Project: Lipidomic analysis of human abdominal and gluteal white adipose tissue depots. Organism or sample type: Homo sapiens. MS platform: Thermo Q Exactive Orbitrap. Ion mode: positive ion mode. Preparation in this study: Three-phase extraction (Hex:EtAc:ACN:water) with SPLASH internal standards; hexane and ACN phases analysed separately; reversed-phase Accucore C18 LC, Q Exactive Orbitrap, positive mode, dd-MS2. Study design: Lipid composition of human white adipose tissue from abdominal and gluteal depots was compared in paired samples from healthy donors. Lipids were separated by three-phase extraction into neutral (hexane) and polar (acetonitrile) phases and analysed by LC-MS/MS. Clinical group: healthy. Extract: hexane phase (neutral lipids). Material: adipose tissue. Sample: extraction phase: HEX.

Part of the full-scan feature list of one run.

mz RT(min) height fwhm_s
918.688 17.95 3.0e5 21
507.442 17.95 3.0e5 16
647.459 17.95 2.9e5 26
406.281 17.95 2.2e5 45
685.493 17.95 2.0e5 11
903.666 17.95 2.0e5 11
328.082 17.95 1.7e5 18
502.411 17.95 1.7e5 31
502.375 17.95 1.6e5 26
611.185 17.95 1.5e5 29
799.625 18.00 1.3e6 24
939.742 18.00 7.3e5 21
747.591 18.00 4.0e5 34
804.787 18.00 3.3e5 13
965.702 18.00 2.8e5 21
778.767 18.00 2.8e5 13
436.343 18.00 2.3e5 29
804.647 18.00 2.2e5 13
277.129 18.00 1.9e5 37
600.521 18.00 1.9e5 37
904.834 18.00 1.8e5 21
625.238 18.00 1.7e5 10
593.600 18.00 1.5e5 26
884.734 18.04 1.5e6 16
881.746 18.04 1.1e6 26
776.752 18.04 8.0e5 16
808.731 18.04 3.8e5 29
885.694 18.04 3.3e5 21
447.905 18.04 3.1e5 24
331.003 18.04 2.3e5 29
414.270 18.04 1.9e5 16
1009.670 18.04 1.7e5 26
941.691 18.08 9.4e5 18
877.670 18.08 4.9e5 10
420.886 18.08 3.7e5 34
953.746 18.08 3.3e5 10
877.720 18.08 3.0e5 13
940.798 18.08 2.8e5 26
488.873 18.08 2.4e5 21
301.142 18.08 1.9e5 21
353.269 18.08 1.7e5 13
344.229 18.08 1.5e5 16
906.756 18.13 1.5e6 39
902.721 18.13 1.1e6 29
913.726 18.13 8.8e5 13
859.723 18.13 6.7e5 16
950.792 18.13 5.5e5 29
279.233 18.13 5.3e5 1092
273.168 18.13 3.5e5 492
681.487 18.13 2.4e5 24
910.751 18.17 1.2e6 13
802.767 18.17 7.8e5 24
489.399 18.17 3.0e5 29
887.712 18.21 7.1e5 16
350.327 18.21 1.6e5 29
893.671 18.26 7.9e5 10
951.739 18.26 4.4e5 10
874.787 18.30 1.1e6 16
1071.352 18.30 9.0e5 10
793.810 18.34 1.1e6 21
818.599 18.39 1.4e6 18
867.671 18.39 1.2e6 39
309.227 18.39 3.0e5 21
819.832 18.43 1.6e6 29
775.685 18.43 1.1e6 16
849.758 18.43 8.5e5 29
526.433 18.43 5.9e5 97
803.696 18.43 5.8e5 24
849.663 18.43 4.5e5 18
285.243 18.43 3.0e5 26
749.666 18.48 9.8e5 16
577.519 18.52 1.5e6 26
801.701 18.52 1.2e6 34
802.700 18.56 1.4e6 29
823.743 18.56 1.1e6 31
828.720 18.56 7.4e5 34
263.237 18.56 5.9e5 24
327.382 18.56 3.1e5 408
761.605 18.61 9.0e5 10
618.349 18.61 4.2e5 18
604.581 18.65 7.1e5 13
628.551 18.65 3.4e5 37
332.332 18.65 3.0e5 224
599.503 18.69 1.1e6 18
251.201 18.69 2.9e5 39
827.709 18.74 1.5e6 34
879.744 18.74 1.1e6 13
844.872 18.78 8.1e5 29
846.831 18.78 7.2e5 10
419.317 18.78 3.6e5 34
926.812 18.82 1.3e6 18
759.650 18.82 1.3e6 13
951.739 18.82 9.7e5 23
900.714 18.82 9.6e5 18
901.780 18.82 8.1e5 10
420.332 18.82 3.8e5 37
261.221 18.82 3.0e5 16
757.706 18.87 9.8e5 10
597.488 18.87 6.1e5 16
801.693 18.91 5.0e5 16
452.394 18.91 4.3e5 23
418.245 18.95 1.3e6 466
874.699 18.95 9.9e5 10
533.457 18.95 5.1e5 16
313.144 18.95 5.0e5 34
251.047 18.95 4.3e5 42
283.191 18.95 3.1e5 23
827.658 19.00 1.3e6 23
806.646 19.00 1.2e6 23
535.473 19.00 1.0e6 16
801.642 19.00 7.0e5 13
952.743 19.00 6.7e5 23
383.204 19.00 2.9e5 39
343.296 19.00 2.1e5 31
446.276 19.04 1.3e6 466
507.442 19.04 8.8e5 18
942.701 19.04 5.5e5 10
297.243 19.04 5.2e5 42
750.698 19.04 4.4e5 29
481.426 19.04 4.3e5 31
329.006 19.04 4.1e5 31
430.915 19.04 3.7e5 13
263.237 19.04 2.2e5 16
905.696 19.08 8.5e5 13
664.457 19.08 4.9e5 13
327.078 19.08 4.7e5 29
680.479 19.08 3.1e5 13
286.238 19.08 2.8e5 16
273.168 19.08 2.3e5 10
879.677 19.13 1.0e6 23
509.457 19.13 7.0e5 21
561.488 19.13 5.8e5 26
327.008 19.13 5.0e5 21
970.721 19.17 1.2e6 31
880.688 19.17 1.0e6 21
858.842 19.17 9.8e5 18
940.798 19.17 7.2e5 10
355.284 19.17 3.9e5 29
974.816 19.21 1.6e6 37
995.730 19.21 8.8e5 13
945.719 19.21 6.9e5 21
267.196 19.21 4.9e5 57
646.378 19.21 3.9e5 18
922.710 19.26 1.1e6 13
452.323 19.26 7.3e5 84
847.627 19.35 1.3e6 21
830.731 19.39 1.3e6 26
311.259 19.39 3.3e5 18
803.717 19.43 1.4e6 18
881.761 19.61 1.4e6 18
496.445 19.78 9.8e5 26
551.505 19.78 6.7e5 23
263.237 19.78 5.1e5 18
284.332 19.78 4.1e5 37
596.439 19.91 5.1e5 36
286.239 19.91 3.4e5 13
589.521 19.96 5.9e5 18
327.382 19.96 5.2e5 21
526.433 19.96 5.1e5 36
787.679 20.00 1.4e6 13
779.731 20.00 5.8e5 18
907.705 20.04 1.0e6 18
394.354 20.04 3.6e5 23
267.196 20.04 3.5e5 29
447.279 20.04 3.4e5 23
561.490 20.09 1.4e6 26
901.726 20.09 1.0e6 10
805.749 20.09 6.1e5 13
279.233 20.09 5.4e5 18
602.524 20.09 4.7e5 18
482.407 20.09 4.0e5 26
684.491 20.09 3.7e5 13
933.715 20.13 1.6e6 13
861.844 20.13 1.6e6 13
509.458 20.13 1.2e6 16
778.732 20.13 1.1e6 23
906.795 20.13 9.7e5 16
752.716 20.13 9.1e5 23
587.506 20.13 7.0e5 16
464.359 20.13 4.5e5 21
371.317 20.13 4.4e5 10
517.430 20.13 3.9e5 10
829.668 20.17 1.4e6 13
917.757 20.17 9.3e5 13
792.712 20.17 7.7e5 18
295.228 20.17 6.1e5 47
399.252 20.17 3.9e5 16
326.379 20.22 1.4e6 39
997.744 20.22 1.1e6 10
537.489 20.22 9.6e5 16
830.759 20.22 7.6e5 13
921.716 20.22 5.7e5 18
854.766 20.35 1.1e6 13
874.624 20.69 1.6e6 21
843.688 20.69 8.4e5 29
844.692 20.78 8.3e5 26
830.761 20.82 1.4e6 29
804.747 20.87 1.1e6 10
870.705 20.87 1.1e6 21
958.794 20.95 1.2e6 23
